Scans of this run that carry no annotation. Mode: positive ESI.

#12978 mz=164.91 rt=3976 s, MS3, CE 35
strong (>30%): 146.84
medium (5-30%): 128.97
weak (<5%): 145.70

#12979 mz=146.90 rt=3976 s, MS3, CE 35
strong (>30%): 68.85
medium (5-30%): 128.97 110.85
weak (<5%): 103.08 87.07

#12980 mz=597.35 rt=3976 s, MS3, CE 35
strong (>30%): 579.47 361.43 245.10
medium (5-30%): 451.71 403.73

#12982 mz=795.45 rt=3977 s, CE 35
strong (>30%): 597.31 439.37 421.44
medium (5-30%): 615.17 579.47 381.35
weak (<5%): 777.30 740.58 457.61 363.06

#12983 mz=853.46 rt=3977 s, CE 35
strong (>30%): 724.82 718.98 530.35 522.44 455.35
medium (5-30%): 581.61

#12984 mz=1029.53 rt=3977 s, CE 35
strong (>30%): 984.69 945.48 523.51
medium (5-30%): 1011.56 979.12 737.71 668.85 453.71

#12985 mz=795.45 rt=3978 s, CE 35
strong (>30%): 615.94 598.43 597.28 440.22 439.25 422.33 421.33
medium (5-30%): 769.60 580.59 338.96

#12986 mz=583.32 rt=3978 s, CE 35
strong (>30%): 565.28 341.41
medium (5-30%): 550.80 507.47 493.02 491.58 293.18 217.01 203.17
weak (<5%): 421.18

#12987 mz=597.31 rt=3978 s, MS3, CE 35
strong (>30%): 579.56 439.59 421.35
medium (5-30%): 524.55 469.44 307.39 255.18 227.40 217.25 201.28

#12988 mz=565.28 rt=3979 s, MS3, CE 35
strong (>30%): 341.43
medium (5-30%): 546.84
weak (<5%): 506.51

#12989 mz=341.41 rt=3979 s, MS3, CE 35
strong (>30%): 125.30 110.85

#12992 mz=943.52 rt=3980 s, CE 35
strong (>30%): 927.04 907.53 873.32 799.07 798.27 786.07 617.00 601.47 440.59 406.24

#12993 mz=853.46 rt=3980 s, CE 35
strong (>30%): 836.80 809.92 726.82 688.59 631.55 609.66 545.31
medium (5-30%): 674.32 304.30

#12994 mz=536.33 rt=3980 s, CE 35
strong (>30%): 518.53
medium (5-30%): 517.91 500.31

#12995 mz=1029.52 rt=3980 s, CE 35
strong (>30%): 971.38 653.15 590.38 424.04

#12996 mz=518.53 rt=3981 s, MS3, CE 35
strong (>30%): 500.47
medium (5-30%): 183.85

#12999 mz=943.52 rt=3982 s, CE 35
strong (>30%): 895.27 827.46 799.47 600.21
medium (5-30%): 909.67 847.63 753.42 744.95 605.98 297.94

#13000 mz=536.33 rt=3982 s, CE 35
strong (>30%): 518.44
weak (<5%): 500.23

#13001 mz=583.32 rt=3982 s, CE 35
strong (>30%): 565.23
medium (5-30%): 378.41 341.37
weak (<5%): 541.30 511.74 421.34 399.32 326.19 295.38

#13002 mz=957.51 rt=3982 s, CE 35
strong (>30%): 939.19 920.89 627.42 567.56
medium (5-30%): 721.72 697.77 686.89 579.75 560.10 320.89

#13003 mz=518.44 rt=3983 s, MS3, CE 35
strong (>30%): 500.46
medium (5-30%): 184.10
weak (<5%): 441.57

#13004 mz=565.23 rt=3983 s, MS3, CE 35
strong (>30%): 341.35
medium (5-30%): 282.34
weak (<5%): 411.69 407.96 275.21 155.28

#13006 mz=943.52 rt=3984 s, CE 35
strong (>30%): 926.19 907.70 831.32 797.37 617.13 599.25 255.88
medium (5-30%): 723.11 635.39 618.48

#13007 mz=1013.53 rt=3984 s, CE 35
strong (>30%): 918.86

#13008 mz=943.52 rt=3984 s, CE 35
strong (>30%): 925.01 911.77 871.03 827.60 601.33 442.35
medium (5-30%): 881.49 547.48 536.34 443.33

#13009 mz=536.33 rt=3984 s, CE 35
strong (>30%): 518.42

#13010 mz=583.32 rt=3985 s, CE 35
strong (>30%): 565.27 341.42
weak (<5%): 336.65

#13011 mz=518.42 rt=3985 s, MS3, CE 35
strong (>30%): 500.38
medium (5-30%): 184.06

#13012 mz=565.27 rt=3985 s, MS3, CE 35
strong (>30%): 341.32
medium (5-30%): 547.16
weak (<5%): 345.35 341.93

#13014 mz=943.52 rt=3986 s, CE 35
strong (>30%): 798.32 797.42 642.20 599.62

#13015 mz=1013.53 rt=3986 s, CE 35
strong (>30%): 991.81
medium (5-30%): 969.57
weak (<5%): 995.46

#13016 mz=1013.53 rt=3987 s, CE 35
strong (>30%): 915.35 681.93 520.51
medium (5-30%): 978.63

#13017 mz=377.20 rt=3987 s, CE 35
strong (>30%): 359.23
medium (5-30%): 377.16 340.90 294.77
weak (<5%): 277.51 244.41

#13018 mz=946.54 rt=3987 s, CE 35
strong (>30%): 823.14 805.54 746.57 701.40 676.63

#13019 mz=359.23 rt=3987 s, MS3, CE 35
strong (>30%): 341.14 277.23
medium (5-30%): 294.97 259.29 179.25 153.03 149.10 135.24
weak (<5%): 199.09 165.53

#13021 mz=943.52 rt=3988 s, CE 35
strong (>30%): 926.56 798.66 797.06 600.46 599.78
medium (5-30%): 925.66 908.56 636.07 560.98 338.65

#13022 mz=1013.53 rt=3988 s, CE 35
strong (>30%): 955.71 953.76 746.98 713.09
medium (5-30%): 423.09

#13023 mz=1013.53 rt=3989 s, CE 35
strong (>30%): 872.13 836.38 833.56 832.23 351.54
medium (5-30%): 685.15 635.38

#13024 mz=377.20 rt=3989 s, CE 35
strong (>30%): 359.10
medium (5-30%): 359.75
weak (<5%): 341.11 295.11 277.37 195.22

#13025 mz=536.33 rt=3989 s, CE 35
strong (>30%): 519.36
medium (5-30%): 518.35

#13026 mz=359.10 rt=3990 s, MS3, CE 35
strong (>30%): 341.13 277.32
medium (5-30%): 295.37 259.39 185.05 177.11 163.17 161.04 137.04 133.24

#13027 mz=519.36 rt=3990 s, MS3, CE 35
strong (>30%): 501.50
medium (5-30%): 185.00 183.97
weak (<5%): 210.86

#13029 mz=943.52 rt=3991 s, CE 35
strong (>30%): 818.22 610.19
medium (5-30%): 925.11 855.34 768.67 618.20 522.23 351.30

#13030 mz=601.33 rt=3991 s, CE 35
strong (>30%): 583.33
medium (5-30%): 584.08 578.02 573.50 560.34 555.32 541.93 482.35 431.10 422.47

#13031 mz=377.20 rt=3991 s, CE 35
strong (>30%): 359.16
weak (<5%): 341.03 277.15

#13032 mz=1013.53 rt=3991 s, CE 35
strong (>30%): 916.21 853.54 756.74 733.03
medium (5-30%): 304.45

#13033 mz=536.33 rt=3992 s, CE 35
strong (>30%): 519.38
weak (<5%): 501.49

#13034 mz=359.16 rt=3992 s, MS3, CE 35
strong (>30%): 341.22 277.31
medium (5-30%): 324.53 295.13 241.22 221.36 185.14 154.99 149.16 137.07

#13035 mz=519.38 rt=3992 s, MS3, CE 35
strong (>30%): 501.43
medium (5-30%): 184.28
weak (<5%): 491.21 475.45 256.11

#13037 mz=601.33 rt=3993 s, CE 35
strong (>30%): 583.28 277.39
medium (5-30%): 582.26 557.13 497.43 473.40 441.50 357.25 281.18 247.21

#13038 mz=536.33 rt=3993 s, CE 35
strong (>30%): 519.53 518.93
medium (5-30%): 501.59

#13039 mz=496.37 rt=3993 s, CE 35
strong (>30%): 479.29 478.17
medium (5-30%): 487.41 460.28 443.21 442.48 438.37 419.36 382.32 184.05

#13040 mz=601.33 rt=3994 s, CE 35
strong (>30%): 584.14 583.22 519.37 455.89
medium (5-30%): 566.98 414.47

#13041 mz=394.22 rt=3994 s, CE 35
strong (>30%): 376.98 359.14
medium (5-30%): 377.65 310.24 282.46 281.36 235.49 197.17
weak (<5%): 297.12 141.10

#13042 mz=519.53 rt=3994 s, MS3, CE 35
strong (>30%): 501.37
medium (5-30%): 184.06
weak (<5%): 502.33 185.00

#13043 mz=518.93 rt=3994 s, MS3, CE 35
strong (>30%): 501.38
medium (5-30%): 185.09 184.00
weak (<5%): 190.16

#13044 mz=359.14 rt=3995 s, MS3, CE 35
strong (>30%): 277.37
medium (5-30%): 341.25 241.20 227.06 175.98 139.03
weak (<5%): 260.76 193.41 175.25

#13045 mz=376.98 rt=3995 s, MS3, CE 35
strong (>30%): 359.16 328.33

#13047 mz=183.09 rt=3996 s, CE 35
strong (>30%): 164.92 146.91
medium (5-30%): 129.00

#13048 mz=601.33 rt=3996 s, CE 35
strong (>30%): 583.47 582.45
medium (5-30%): 565.33 525.55 487.28 470.47 441.42 429.16 420.94 371.51

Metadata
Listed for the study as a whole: food metagenome, blank sample
Acquired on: LTQ-FT (Thermo Fisher Scientific)
Run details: organism: food metagenome; food: Pork hum
Title: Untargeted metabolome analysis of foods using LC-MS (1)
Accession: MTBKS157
